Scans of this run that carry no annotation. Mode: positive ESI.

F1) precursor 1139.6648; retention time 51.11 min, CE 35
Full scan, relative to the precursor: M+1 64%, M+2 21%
(1010.529, 4)
(1053.583, 3)
(1081.532, 100)
(1082.593, 8)
(1111.491, 3)
(1121.541, 37)
(1122.684, 3)

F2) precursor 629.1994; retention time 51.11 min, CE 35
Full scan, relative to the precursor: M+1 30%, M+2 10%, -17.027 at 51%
(187.189, 18)
(371.026, 16)
(372.175, 19)
(378.415, 18)
(386.236, 18)
(415.096, 54)
(536.392, 49)
(554.411, 19)
(591.263, 18)
(592.344, 39)
(597.449, 51)
(610.466, 100)
(611.459, 81)
(620.177, 18)

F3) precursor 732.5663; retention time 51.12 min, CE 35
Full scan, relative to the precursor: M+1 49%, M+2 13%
(454.381, 3)
(519.349, 3)
(520.275, 2)
(552.443, 8)
(570.338, 100)
(714.602, 5)

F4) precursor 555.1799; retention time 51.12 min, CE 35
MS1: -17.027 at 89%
(451.851, 26)
(458.372, 26)
(461.437, 29)
(492.373, 30)
(504.864, 26)
(526.108, 29)
(528.780, 58)
(532.826, 28)
(534.504, 59)
(536.500, 88)
(537.618, 42)
(539.755, 59)
(542.823, 100)
(548.526, 88)

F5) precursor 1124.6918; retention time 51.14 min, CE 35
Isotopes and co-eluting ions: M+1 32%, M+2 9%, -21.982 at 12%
(864.514, 3)
(994.592, 4)
(995.617, 7)
(1038.657, 3)
(1065.630, 54)
(1066.607, 100)
(1067.683, 6)
(1095.823, 3)
(1096.681, 4)
(1105.724, 15)
(1106.646, 24)
(1107.694, 2)

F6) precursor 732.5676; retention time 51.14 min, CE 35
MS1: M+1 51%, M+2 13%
(453.311, 3)
(519.352, 3)
(520.334, 3)
(552.464, 9)
(570.375, 100)
(713.906, 4)

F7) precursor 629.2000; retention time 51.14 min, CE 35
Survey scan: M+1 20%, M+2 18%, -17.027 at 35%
(370.912, 17)
(386.108, 11)
(388.800, 12)
(415.395, 19)
(416.155, 12)
(536.464, 21)
(582.414, 15)
(585.181, 16)
(591.250, 11)
(592.258, 26)
(597.147, 39)
(600.281, 17)
(610.436, 100)
(611.361, 38)

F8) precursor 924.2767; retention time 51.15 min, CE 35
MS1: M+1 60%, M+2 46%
(266.843, 11)
(280.981, 16)
(325.073, 12)
(341.072, 37)
(355.026, 53)
(370.990, 24)
(429.009, 100)
(445.022, 14)
(502.884, 15)
(518.685, 9)
(866.418, 7)
(888.289, 43)
(905.701, 9)
(906.482, 9)

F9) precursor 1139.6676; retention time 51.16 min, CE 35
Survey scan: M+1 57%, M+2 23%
(1010.585, 5)
(1053.657, 3)
(1081.632, 100)
(1082.640, 11)
(1111.629, 3)
(1121.635, 40)
(1122.735, 4)

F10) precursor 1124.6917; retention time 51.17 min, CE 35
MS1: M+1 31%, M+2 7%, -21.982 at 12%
(994.587, 3)
(995.606, 7)
(1038.688, 3)
(1065.671, 37)
(1066.635, 100)
(1067.721, 8)
(1096.732, 4)
(1105.872, 9)
(1106.707, 21)
(1107.728, 2)

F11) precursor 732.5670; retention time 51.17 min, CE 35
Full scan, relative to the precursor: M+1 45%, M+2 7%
(453.343, 3)
(519.414, 3)
(534.444, 2)
(552.484, 9)
(570.378, 100)
(714.412, 4)

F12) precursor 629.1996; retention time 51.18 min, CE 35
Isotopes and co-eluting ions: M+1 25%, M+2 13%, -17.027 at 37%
(385.784, 10)
(406.218, 9)
(415.245, 22)
(518.239, 22)
(532.805, 9)
(536.386, 33)
(554.478, 20)
(586.765, 11)
(592.494, 24)
(593.576, 17)
(597.226, 33)
(610.454, 100)
(611.637, 43)
(612.353, 17)

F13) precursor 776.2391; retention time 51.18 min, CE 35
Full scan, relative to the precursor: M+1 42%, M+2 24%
(281.078, 100)
(296.930, 21)
(340.997, 13)
(355.112, 31)
(370.876, 40)
(428.968, 47)
(444.929, 20)
(502.828, 68)
(518.748, 24)
(701.899, 19)
(740.258, 59)
(740.944, 44)
(757.252, 14)
(758.415, 16)

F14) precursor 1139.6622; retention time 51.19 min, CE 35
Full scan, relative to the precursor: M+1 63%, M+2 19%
(1010.510, 3)
(1053.564, 3)
(1081.570, 100)
(1082.675, 11)
(1111.644, 3)
(1121.613, 40)
(1122.653, 3)

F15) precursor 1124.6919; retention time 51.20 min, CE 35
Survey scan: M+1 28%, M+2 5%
(864.537, 3)
(994.662, 3)
(995.644, 9)
(1038.744, 4)
(1065.866, 49)
(1066.676, 100)
(1067.590, 7)
(1096.712, 4)
(1105.654, 8)
(1106.672, 26)

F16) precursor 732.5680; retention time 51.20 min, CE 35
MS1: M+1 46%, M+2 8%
(453.218, 3)
(519.448, 4)
(520.358, 2)
(552.574, 7)
(570.336, 100)
(714.299, 4)

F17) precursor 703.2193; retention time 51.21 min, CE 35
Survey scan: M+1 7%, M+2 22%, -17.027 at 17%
(281.170, 26)
(341.181, 25)
(370.966, 51)
(428.971, 99)
(429.992, 50)
(444.910, 65)
(445.900, 55)
(503.176, 91)
(613.091, 63)
(666.424, 41)
(667.468, 62)
(684.310, 43)
(685.290, 100)
(686.334, 24)

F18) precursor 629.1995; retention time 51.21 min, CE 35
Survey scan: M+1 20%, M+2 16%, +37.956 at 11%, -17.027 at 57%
(356.343, 13)
(385.667, 8)
(415.316, 30)
(416.394, 10)
(436.361, 8)
(536.481, 16)
(554.395, 10)
(583.356, 13)
(592.543, 14)
(597.009, 29)
(597.820, 8)
(610.510, 100)
(611.545, 49)
(620.466, 9)

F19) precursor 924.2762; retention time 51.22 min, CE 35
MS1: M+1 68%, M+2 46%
(267.142, 9)
(281.070, 14)
(325.167, 14)
(341.119, 44)
(355.151, 73)
(371.146, 28)
(428.909, 100)
(445.032, 25)
(502.785, 7)
(519.003, 9)
(723.410, 6)
(888.176, 34)
(888.882, 6)
(905.745, 15)

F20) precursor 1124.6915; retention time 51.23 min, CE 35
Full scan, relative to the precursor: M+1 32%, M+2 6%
(864.576, 2)
(994.600, 3)
(995.650, 8)
(1038.662, 4)
(1062.686, 2)
(1065.732, 48)
(1066.646, 100)
(1067.638, 6)
(1096.623, 4)
(1105.886, 11)
(1106.674, 24)

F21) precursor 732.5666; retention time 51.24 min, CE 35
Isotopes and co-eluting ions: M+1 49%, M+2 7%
(453.299, 2)
(519.414, 2)
(552.444, 12)
(570.332, 100)
(714.495, 3)

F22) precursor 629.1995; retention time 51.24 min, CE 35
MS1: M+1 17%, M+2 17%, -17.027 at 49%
(354.700, 12)
(356.281, 11)
(415.161, 38)
(416.323, 10)
(516.248, 13)
(518.519, 10)
(536.442, 18)
(554.406, 11)
(574.594, 9)
(592.697, 11)
(597.081, 17)
(610.459, 100)
(611.521, 31)
(619.731, 16)

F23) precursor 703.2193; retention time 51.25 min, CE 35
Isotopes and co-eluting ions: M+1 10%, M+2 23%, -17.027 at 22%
(341.084, 23)
(355.143, 14)
(370.972, 30)
(371.957, 22)
(429.010, 56)
(430.041, 36)
(444.983, 46)
(445.989, 30)
(503.190, 66)
(613.037, 58)
(666.401, 35)
(667.353, 42)
(685.180, 100)
(686.241, 18)

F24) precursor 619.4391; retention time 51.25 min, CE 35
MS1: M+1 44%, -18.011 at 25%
(313.271, 9)
(352.276, 11)
(378.403, 14)
(407.106, 13)
(408.130, 11)
(437.178, 11)
(525.406, 10)
(526.368, 51)
(527.352, 36)
(561.660, 10)
(565.383, 9)
(583.608, 16)
(600.370, 37)
(601.380, 100)

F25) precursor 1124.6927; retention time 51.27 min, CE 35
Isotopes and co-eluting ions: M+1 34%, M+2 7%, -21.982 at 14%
(864.551, 2)
(994.727, 3)
(995.592, 6)
(1038.668, 4)
(1065.648, 32)
(1066.634, 100)
(1067.614, 7)
(1096.613, 3)
(1105.718, 7)
(1106.688, 25)

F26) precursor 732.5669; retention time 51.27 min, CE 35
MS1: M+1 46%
(552.562, 8)
(570.378, 100)
(714.415, 3)

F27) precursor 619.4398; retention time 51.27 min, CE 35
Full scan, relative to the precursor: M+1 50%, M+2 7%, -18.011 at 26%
(221.139, 27)
(352.329, 50)
(353.246, 26)
(379.250, 17)
(393.089, 23)
(407.264, 28)
(525.316, 23)
(526.412, 100)
(527.446, 51)
(582.490, 16)
(587.360, 30)
(600.290, 74)
(601.367, 100)
(603.330, 17)

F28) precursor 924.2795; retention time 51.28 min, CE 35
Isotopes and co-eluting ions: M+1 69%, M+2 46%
(267.093, 6)
(281.112, 22)
(325.085, 14)
(341.083, 33)
(355.108, 55)
(370.981, 17)
(428.923, 100)
(444.916, 26)
(502.850, 10)
(518.839, 13)
(650.713, 6)
(887.762, 11)
(888.549, 50)
(906.487, 12)

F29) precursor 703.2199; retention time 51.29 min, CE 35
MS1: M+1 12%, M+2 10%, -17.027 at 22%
(355.049, 36)
(370.995, 63)
(371.957, 30)
(429.038, 79)
(430.136, 64)
(444.855, 70)
(445.957, 51)
(503.051, 88)
(612.970, 70)
(666.333, 49)
(667.389, 52)
(684.610, 40)
(685.367, 100)
(686.407, 32)

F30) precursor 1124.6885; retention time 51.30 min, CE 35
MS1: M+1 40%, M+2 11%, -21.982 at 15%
(994.644, 4)
(995.610, 7)
(1037.658, 2)
(1038.696, 4)
(1065.654, 54)
(1066.634, 100)
(1067.601, 6)
(1096.622, 3)
(1105.658, 14)
(1106.665, 25)

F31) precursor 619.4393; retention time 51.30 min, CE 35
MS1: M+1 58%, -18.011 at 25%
(225.078, 20)
(352.328, 29)
(353.388, 29)
(389.389, 16)
(407.194, 17)
(407.979, 16)
(437.156, 33)
(525.507, 19)
(526.460, 66)
(559.426, 17)
(561.388, 30)
(583.471, 16)
(600.401, 76)
(601.411, 100)

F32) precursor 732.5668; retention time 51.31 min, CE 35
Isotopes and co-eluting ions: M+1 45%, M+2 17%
(552.471, 8)
(570.347, 100)
(713.942, 2)
(714.600, 3)

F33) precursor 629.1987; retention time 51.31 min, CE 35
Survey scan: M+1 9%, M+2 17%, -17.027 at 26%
(327.398, 19)
(354.248, 13)
(355.962, 17)
(415.272, 87)
(416.366, 16)
(417.440, 15)
(536.618, 28)
(574.580, 15)
(592.502, 19)
(593.601, 27)
(596.887, 30)
(597.779, 12)
(610.498, 100)
(611.400, 58)

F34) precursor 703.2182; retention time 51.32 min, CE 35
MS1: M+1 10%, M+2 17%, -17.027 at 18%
(340.993, 18)
(342.157, 18)
(356.243, 19)
(370.989, 28)
(429.009, 59)
(430.007, 57)
(445.056, 48)
(446.107, 27)
(503.339, 86)
(613.069, 73)
(666.589, 44)
(667.538, 50)
(684.641, 22)
(685.406, 100)

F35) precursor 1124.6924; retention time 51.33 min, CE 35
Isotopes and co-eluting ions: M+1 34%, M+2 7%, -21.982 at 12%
(864.432, 2)
(994.723, 3)
(995.666, 7)
(1038.624, 3)
(1065.749, 32)
(1066.678, 100)
(1067.693, 8)
(1096.648, 3)
(1105.759, 7)
(1106.702, 24)

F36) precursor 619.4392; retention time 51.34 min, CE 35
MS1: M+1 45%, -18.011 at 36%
(207.229, 12)
(352.285, 27)
(353.360, 15)
(407.268, 18)
(437.309, 21)
(525.310, 11)
(526.405, 58)
(527.457, 39)
(573.245, 11)
(582.713, 11)
(583.402, 20)
(590.260, 16)
(600.440, 53)
(601.520, 100)

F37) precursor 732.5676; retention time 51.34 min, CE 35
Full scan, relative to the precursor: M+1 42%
(552.572, 8)
(570.375, 100)
(714.466, 3)

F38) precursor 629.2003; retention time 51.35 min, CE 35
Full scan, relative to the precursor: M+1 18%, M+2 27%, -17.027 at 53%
(355.087, 12)
(371.177, 12)
(415.245, 100)
(416.196, 11)
(437.150, 9)
(440.250, 9)
(516.630, 12)
(536.520, 15)
(573.773, 10)
(592.426, 10)
(593.243, 13)
(596.973, 18)
(610.410, 91)
(611.463, 67)

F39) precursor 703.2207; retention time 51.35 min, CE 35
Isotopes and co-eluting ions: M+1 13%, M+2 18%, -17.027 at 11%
(280.967, 19)
(341.089, 20)
(355.083, 21)
(370.962, 31)
(429.058, 47)
(430.086, 37)
(444.942, 38)
(445.852, 45)
(503.171, 100)
(612.971, 58)
(666.452, 29)
(667.449, 44)
(684.576, 32)
(685.378, 82)

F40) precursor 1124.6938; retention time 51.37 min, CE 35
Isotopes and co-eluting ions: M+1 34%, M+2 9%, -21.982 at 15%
(994.661, 2)
(995.620, 7)
(1038.677, 3)
(1062.799, 2)
(1065.685, 22)
(1066.614, 100)
(1067.706, 8)
(1096.682, 3)
(1105.723, 4)
(1106.693, 24)

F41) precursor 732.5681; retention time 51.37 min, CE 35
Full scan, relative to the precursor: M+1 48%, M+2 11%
(552.610, 8)
(570.330, 100)
(714.602, 3)

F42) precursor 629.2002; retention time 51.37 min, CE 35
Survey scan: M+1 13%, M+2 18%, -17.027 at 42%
(221.148, 12)
(354.330, 16)
(397.127, 14)
(415.134, 100)
(416.275, 18)
(532.486, 12)
(536.411, 20)
(558.486, 11)
(570.847, 13)
(593.364, 21)
(597.270, 26)
(610.420, 73)
(611.415, 43)
(612.414, 11)

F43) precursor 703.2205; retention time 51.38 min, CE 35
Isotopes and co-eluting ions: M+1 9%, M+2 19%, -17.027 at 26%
(341.106, 21)
(355.024, 32)
(370.895, 35)
(371.925, 33)
(429.029, 50)
(430.069, 56)
(444.954, 58)
(446.059, 36)
(503.220, 90)
(613.047, 62)
(666.529, 41)
(667.828, 21)
(685.163, 100)
(686.151, 24)

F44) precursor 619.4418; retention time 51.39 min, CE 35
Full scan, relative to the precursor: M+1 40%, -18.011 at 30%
(221.022, 25)
(299.232, 20)
(352.358, 50)
(392.282, 23)
(407.238, 33)
(437.226, 38)
(525.268, 30)
(526.374, 73)
(527.246, 50)
(575.836, 29)
(582.516, 28)
(587.307, 18)
(600.454, 75)
(601.397, 100)

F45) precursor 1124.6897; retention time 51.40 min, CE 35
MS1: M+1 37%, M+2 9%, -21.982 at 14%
(863.522, 2)
(864.501, 2)
(994.536, 5)
(995.637, 8)
(1037.632, 2)
(1038.619, 4)
(1065.847, 59)
(1066.676, 100)
(1067.655, 7)
(1096.840, 4)
(1105.696, 11)
(1106.685, 27)

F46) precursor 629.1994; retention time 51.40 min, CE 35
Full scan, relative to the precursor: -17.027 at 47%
(221.064, 14)
(354.136, 15)
(415.159, 100)
(416.264, 12)
(418.483, 19)
(426.403, 15)
(492.362, 11)
(536.489, 35)
(568.759, 13)
(592.254, 27)
(593.332, 12)
(596.799, 23)
(610.330, 85)
(611.521, 65)

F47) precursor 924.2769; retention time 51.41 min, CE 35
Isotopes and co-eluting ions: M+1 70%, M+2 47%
(267.144, 17)
(281.147, 19)
(325.056, 11)
(327.407, 5)
(341.100, 30)
(355.103, 34)
(371.015, 25)
(429.043, 100)
(444.930, 25)
(462.337, 7)
(502.879, 8)
(888.143, 44)
(888.885, 18)
(905.549, 9)

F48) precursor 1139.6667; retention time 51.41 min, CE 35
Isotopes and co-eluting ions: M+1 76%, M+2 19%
(914.572, 2)
(1010.496, 4)
(1053.721, 3)
(1081.572, 100)
(1082.731, 8)
(1111.710, 3)
(1121.551, 41)
(1122.630, 3)

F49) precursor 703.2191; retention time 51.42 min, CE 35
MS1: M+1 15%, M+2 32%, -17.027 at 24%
(266.892, 19)
(355.023, 29)
(355.933, 24)
(370.927, 30)
(428.859, 91)
(430.022, 63)
(444.936, 85)
(445.900, 56)
(503.147, 100)
(613.017, 66)
(666.539, 79)
(667.509, 56)
(684.735, 32)
(685.378, 60)

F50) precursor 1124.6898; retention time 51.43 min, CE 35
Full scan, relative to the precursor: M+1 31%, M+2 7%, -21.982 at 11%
(994.583, 5)
(995.642, 9)
(1037.763, 2)
(1038.738, 5)
(1065.807, 65)
(1066.684, 100)
(1067.681, 6)
(1095.841, 3)
(1096.647, 3)
(1105.622, 11)
(1106.672, 30)

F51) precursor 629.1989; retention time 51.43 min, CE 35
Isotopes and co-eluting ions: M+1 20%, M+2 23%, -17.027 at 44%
(264.978, 9)
(354.331, 15)
(371.685, 10)
(415.237, 100)
(416.194, 17)
(518.205, 11)
(536.479, 28)
(566.149, 9)
(570.656, 12)
(592.459, 8)
(597.303, 8)
(610.540, 46)
(611.482, 29)
(612.321, 7)

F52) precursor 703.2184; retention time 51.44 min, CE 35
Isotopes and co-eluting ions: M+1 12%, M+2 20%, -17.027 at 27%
(341.065, 23)
(355.149, 23)
(370.977, 40)
(371.946, 25)
(429.033, 70)
(429.976, 44)
(444.936, 44)
(445.977, 29)
(503.203, 100)
(613.028, 55)
(666.382, 37)
(667.531, 44)
(684.774, 34)
(685.424, 53)

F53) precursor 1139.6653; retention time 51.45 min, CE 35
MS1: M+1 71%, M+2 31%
(1010.505, 4)
(1053.606, 3)
(1081.576, 100)
(1082.683, 7)
(1111.617, 3)
(1121.612, 39)
(1122.664, 3)

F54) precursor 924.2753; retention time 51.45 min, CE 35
(281.095, 48)
(324.977, 21)
(341.076, 19)
(342.049, 22)
(354.980, 47)
(356.062, 21)
(370.859, 39)
(428.966, 100)
(430.044, 76)
(444.932, 17)
(446.116, 19)
(888.516, 42)
(889.489, 33)
(906.945, 26)

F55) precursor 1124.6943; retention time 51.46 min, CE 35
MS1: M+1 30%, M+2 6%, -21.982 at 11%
(994.600, 5)
(995.599, 7)
(1037.659, 2)
(1038.647, 5)
(1065.637, 62)
(1066.609, 100)
(1067.682, 7)
(1095.765, 2)
(1096.710, 4)
(1105.636, 13)
(1106.657, 26)

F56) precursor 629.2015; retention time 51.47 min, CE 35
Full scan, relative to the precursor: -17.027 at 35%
(327.260, 9)
(371.098, 16)
(379.298, 8)
(398.181, 9)
(415.300, 100)
(416.267, 16)
(476.918, 8)
(536.433, 22)
(571.361, 9)
(592.590, 17)
(593.348, 19)
(597.293, 13)
(610.470, 50)
(611.361, 59)

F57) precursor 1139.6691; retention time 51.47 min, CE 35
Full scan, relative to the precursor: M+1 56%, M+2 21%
(1010.537, 5)
(1053.678, 3)
(1081.579, 100)
(1082.673, 10)
(1111.520, 2)
(1121.622, 38)
(1122.709, 4)

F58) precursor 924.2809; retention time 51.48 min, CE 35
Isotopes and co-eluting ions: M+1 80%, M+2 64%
(281.092, 29)
(325.106, 21)
(341.074, 22)
(354.972, 71)
(371.048, 18)
(429.019, 100)
(445.000, 29)
(518.764, 7)
(627.501, 7)
(650.436, 7)
(888.027, 17)
(888.642, 33)
(905.250, 16)
(906.765, 8)

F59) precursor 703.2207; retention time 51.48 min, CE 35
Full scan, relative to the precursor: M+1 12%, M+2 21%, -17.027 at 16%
(281.047, 33)
(355.122, 51)
(371.004, 66)
(372.029, 36)
(428.995, 88)
(429.958, 71)
(444.882, 64)
(446.076, 70)
(503.215, 99)
(612.919, 75)
(666.491, 71)
(667.512, 100)
(684.375, 33)
(685.294, 92)

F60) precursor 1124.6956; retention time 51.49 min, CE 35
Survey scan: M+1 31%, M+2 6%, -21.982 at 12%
(994.576, 3)
(995.593, 7)
(1038.762, 4)
(1065.674, 35)
(1066.643, 100)
(1067.670, 5)
(1096.718, 4)
(1105.664, 8)
(1106.657, 24)

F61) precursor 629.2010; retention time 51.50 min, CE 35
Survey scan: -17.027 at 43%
(327.140, 16)
(352.951, 11)
(371.058, 17)
(415.146, 100)
(416.188, 19)
(463.443, 15)
(504.286, 11)
(579.664, 16)
(591.398, 14)
(592.528, 24)
(593.474, 20)
(597.435, 31)
(610.556, 45)
(611.304, 67)

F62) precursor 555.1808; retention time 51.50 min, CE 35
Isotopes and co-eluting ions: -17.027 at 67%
(427.196, 18)
(458.001, 32)
(468.308, 16)
(482.348, 20)
(496.042, 18)
(505.347, 18)
(511.016, 21)
(520.403, 17)
(534.255, 23)
(536.549, 46)
(537.500, 19)
(540.139, 19)
(542.668, 45)
(548.475, 100)

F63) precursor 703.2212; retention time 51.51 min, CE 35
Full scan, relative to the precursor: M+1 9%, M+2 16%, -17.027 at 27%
(341.009, 26)
(355.044, 28)
(355.967, 22)
(371.338, 34)
(372.141, 26)
(428.916, 60)
(429.995, 53)
(444.873, 49)
(445.949, 53)
(503.227, 100)
(612.954, 61)
(666.407, 45)
(667.568, 78)
(685.287, 96)

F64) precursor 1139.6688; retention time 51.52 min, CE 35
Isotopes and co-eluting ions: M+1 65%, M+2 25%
(1010.529, 5)
(1053.623, 3)
(1081.583, 100)
(1082.634, 10)
(1111.618, 3)
(1121.564, 40)
(1122.649, 4)

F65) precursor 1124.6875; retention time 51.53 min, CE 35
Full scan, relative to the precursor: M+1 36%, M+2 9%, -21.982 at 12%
(994.568, 3)
(995.587, 7)
(1038.723, 4)
(1065.653, 34)
(1066.651, 100)
(1067.646, 5)
(1096.743, 4)
(1105.755, 7)
(1106.717, 23)

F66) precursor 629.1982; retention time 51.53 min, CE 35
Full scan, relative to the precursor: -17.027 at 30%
(340.325, 13)
(355.088, 14)
(371.342, 14)
(415.260, 66)
(437.393, 13)
(506.368, 10)
(515.505, 10)
(591.260, 14)
(592.526, 31)
(593.565, 13)
(597.252, 26)
(610.448, 100)
(611.345, 54)
(613.395, 10)

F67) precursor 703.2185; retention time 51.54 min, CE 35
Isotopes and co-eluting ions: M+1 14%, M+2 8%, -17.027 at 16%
(341.203, 33)
(355.057, 51)
(370.926, 51)
(371.951, 27)
(428.966, 100)
(429.984, 65)
(444.926, 62)
(446.000, 53)
(503.157, 60)
(613.007, 60)
(666.721, 45)
(667.595, 55)
(684.486, 29)
(685.347, 87)

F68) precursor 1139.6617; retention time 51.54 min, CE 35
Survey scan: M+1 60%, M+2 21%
(1010.518, 4)
(1053.656, 3)
(1081.643, 100)
(1082.681, 10)
(1111.687, 2)
(1121.629, 42)
(1122.600, 4)

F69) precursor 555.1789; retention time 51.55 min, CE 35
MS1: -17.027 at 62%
(452.094, 36)
(475.257, 42)
(481.443, 34)
(491.080, 28)
(498.734, 38)
(499.359, 29)
(525.136, 30)
(534.470, 64)
(536.427, 70)
(537.521, 39)
(538.334, 42)
(539.517, 55)
(542.846, 100)
(548.425, 77)

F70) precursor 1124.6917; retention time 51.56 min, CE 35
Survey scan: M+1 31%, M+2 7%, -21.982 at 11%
(994.526, 3)
(995.621, 8)
(1038.711, 4)
(1065.752, 39)
(1066.637, 100)
(1067.697, 9)
(1096.613, 3)
(1105.744, 9)
(1106.697, 27)

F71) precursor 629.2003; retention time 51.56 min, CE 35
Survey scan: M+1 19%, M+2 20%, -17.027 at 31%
(354.660, 21)
(371.229, 12)
(415.222, 100)
(416.248, 29)
(477.457, 11)
(498.837, 11)
(530.337, 10)
(574.243, 18)
(582.861, 11)
(592.322, 19)
(597.169, 42)
(598.078, 16)
(610.596, 76)
(611.524, 63)

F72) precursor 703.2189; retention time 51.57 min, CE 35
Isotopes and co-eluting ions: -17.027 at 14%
(296.974, 34)
(340.994, 49)
(371.037, 66)
(429.059, 100)
(430.070, 82)
(444.841, 75)
(445.904, 71)
(476.486, 26)
(503.237, 46)
(613.041, 58)
(666.519, 56)
(667.624, 65)
(684.574, 31)
(685.409, 53)

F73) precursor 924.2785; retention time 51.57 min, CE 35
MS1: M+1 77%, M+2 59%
(266.949, 8)
(281.073, 27)
(325.089, 26)
(341.082, 39)
(355.090, 60)
(371.063, 27)
(429.025, 100)
(444.987, 22)
(503.129, 8)
(518.782, 10)
(627.535, 9)
(888.502, 49)
(905.560, 10)
(906.385, 5)

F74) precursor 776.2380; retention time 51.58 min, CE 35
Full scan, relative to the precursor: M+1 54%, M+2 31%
(281.093, 78)
(297.052, 12)
(298.836, 11)
(341.124, 19)
(355.102, 29)
(371.025, 37)
(429.115, 31)
(444.892, 26)
(502.890, 74)
(702.293, 12)
(739.374, 15)
(740.504, 100)
(757.600, 17)
(758.650, 11)

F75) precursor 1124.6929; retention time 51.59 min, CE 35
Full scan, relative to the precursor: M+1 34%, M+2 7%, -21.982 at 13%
(899.610, 2)
(994.718, 4)
(995.753, 7)
(1038.710, 3)
(1065.761, 42)
(1066.630, 100)
(1067.610, 8)
(1096.710, 3)
(1105.652, 7)
(1106.652, 29)

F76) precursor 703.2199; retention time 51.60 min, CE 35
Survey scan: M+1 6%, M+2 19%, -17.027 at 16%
(341.016, 46)
(355.173, 45)
(356.157, 40)
(370.976, 52)
(372.021, 39)
(428.982, 100)
(429.979, 76)
(444.882, 75)
(445.940, 93)
(503.184, 55)
(612.901, 63)
(667.542, 62)
(684.728, 53)
(685.431, 93)

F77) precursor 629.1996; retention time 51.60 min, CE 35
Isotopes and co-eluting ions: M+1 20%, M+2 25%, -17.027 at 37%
(223.188, 11)
(283.808, 10)
(371.184, 14)
(372.141, 13)
(389.028, 9)
(415.235, 100)
(416.158, 17)
(583.287, 12)
(591.299, 9)
(592.463, 15)
(597.388, 44)
(610.362, 46)
(611.368, 65)
(612.305, 14)

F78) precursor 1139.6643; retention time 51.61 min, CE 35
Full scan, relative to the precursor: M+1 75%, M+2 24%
(1010.564, 4)
(1053.560, 3)
(1081.605, 100)
(1082.565, 11)
(1111.577, 3)
(1121.595, 40)
(1122.620, 4)

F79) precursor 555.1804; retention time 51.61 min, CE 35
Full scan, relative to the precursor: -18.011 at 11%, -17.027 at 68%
(427.332, 19)
(452.821, 17)
(458.168, 32)
(498.356, 16)
(509.376, 17)
(520.804, 46)
(526.428, 16)
(534.225, 30)
(535.211, 19)
(536.394, 29)
(538.357, 22)
(539.317, 16)
(543.024, 39)
(548.464, 100)

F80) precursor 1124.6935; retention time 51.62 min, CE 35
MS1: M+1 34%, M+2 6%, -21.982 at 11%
(864.533, 2)
(994.727, 5)
(995.612, 6)
(1038.664, 4)
(1065.629, 53)
(1066.611, 100)
(1067.708, 9)
(1095.608, 2)
(1096.610, 4)
(1105.648, 12)
(1106.586, 23)
(1107.791, 3)

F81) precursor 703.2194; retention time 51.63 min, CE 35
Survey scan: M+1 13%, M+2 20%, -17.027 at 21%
(341.138, 29)
(342.092, 34)
(355.098, 43)
(370.927, 45)
(371.873, 28)
(428.925, 100)
(430.003, 64)
(444.947, 51)
(445.988, 66)
(613.052, 50)
(666.544, 45)
(667.533, 84)
(684.697, 69)
(685.457, 57)

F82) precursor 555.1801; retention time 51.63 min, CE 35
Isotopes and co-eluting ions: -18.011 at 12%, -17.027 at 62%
(458.119, 27)
(461.249, 36)
(483.051, 25)
(493.115, 27)
(499.308, 29)
(527.156, 27)
(529.044, 42)
(533.245, 50)
(534.803, 51)
(536.440, 29)
(537.768, 80)
(538.452, 26)
(542.840, 32)
(548.462, 100)

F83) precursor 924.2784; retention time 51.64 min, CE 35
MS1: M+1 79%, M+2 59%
(267.057, 17)
(281.172, 11)
(325.068, 34)
(340.985, 35)
(355.110, 57)
(370.942, 24)
(428.989, 100)
(444.916, 24)
(518.791, 7)
(527.431, 8)
(887.706, 12)
(888.585, 44)
(905.650, 11)
(907.129, 9)

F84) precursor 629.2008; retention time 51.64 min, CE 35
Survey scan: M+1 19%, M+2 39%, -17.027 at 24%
(265.110, 13)
(397.313, 14)
(415.106, 100)
(416.220, 24)
(553.749, 24)
(569.574, 14)
(591.329, 23)
(592.438, 23)
(593.917, 14)
(597.129, 62)
(608.442, 12)
(609.841, 18)
(610.576, 48)
(611.400, 48)

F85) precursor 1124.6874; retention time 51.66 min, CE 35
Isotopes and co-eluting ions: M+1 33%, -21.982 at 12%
(863.443, 2)
(994.576, 4)
(995.627, 7)
(1037.732, 3)
(1038.644, 4)
(1065.635, 65)
(1066.617, 100)
(1067.683, 6)
(1095.637, 3)
(1096.645, 3)
(1105.642, 15)
(1106.630, 26)

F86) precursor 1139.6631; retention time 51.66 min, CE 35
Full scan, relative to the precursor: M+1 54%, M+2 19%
(1010.563, 5)
(1053.667, 3)
(1081.557, 100)
(1082.630, 7)
(1111.601, 3)
(1121.572, 39)
(1122.681, 2)

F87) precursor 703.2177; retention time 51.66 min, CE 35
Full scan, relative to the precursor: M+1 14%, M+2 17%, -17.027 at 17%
(355.061, 38)
(356.020, 35)
(370.893, 46)
(372.005, 46)
(428.959, 75)
(429.956, 100)
(444.925, 71)
(445.889, 70)
(476.543, 36)
(612.918, 52)
(666.522, 55)
(667.596, 67)
(684.437, 52)
(685.339, 57)

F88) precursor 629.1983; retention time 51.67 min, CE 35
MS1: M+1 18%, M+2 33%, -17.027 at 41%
(354.369, 15)
(415.207, 100)
(416.121, 17)
(436.258, 16)
(445.928, 11)
(475.027, 11)
(583.409, 10)
(591.385, 13)
(592.370, 29)
(593.427, 19)
(597.245, 66)
(598.277, 23)
(610.710, 64)
(611.580, 27)

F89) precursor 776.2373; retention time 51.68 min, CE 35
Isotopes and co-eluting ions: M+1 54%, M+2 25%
(267.080, 15)
(281.055, 100)
(340.957, 13)
(355.072, 30)
(370.945, 42)
(428.891, 50)
(445.085, 23)
(488.313, 13)
(502.941, 65)
(518.798, 18)
(701.762, 12)
(739.959, 34)
(740.708, 82)
(757.419, 16)

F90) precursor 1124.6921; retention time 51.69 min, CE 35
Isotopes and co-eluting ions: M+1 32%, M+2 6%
(994.657, 4)
(995.631, 7)
(1038.691, 4)
(1065.698, 59)
(1066.652, 100)
(1067.711, 6)
(1096.758, 3)
(1105.666, 13)
(1106.687, 26)
(1107.614, 2)

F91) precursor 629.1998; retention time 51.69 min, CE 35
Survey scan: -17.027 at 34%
(353.223, 10)
(371.215, 11)
(415.156, 100)
(416.153, 22)
(424.439, 11)
(524.886, 13)
(544.299, 12)
(566.654, 13)
(591.425, 11)
(592.200, 10)
(593.332, 15)
(597.182, 44)
(610.587, 71)
(611.440, 48)

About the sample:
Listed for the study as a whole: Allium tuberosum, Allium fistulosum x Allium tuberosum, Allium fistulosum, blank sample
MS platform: LTQ-FT (Thermo Fisher Scientific)
Sample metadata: organism: Allium fistulosum; tissue: leaf; cultivar: Nissatonegi
Title: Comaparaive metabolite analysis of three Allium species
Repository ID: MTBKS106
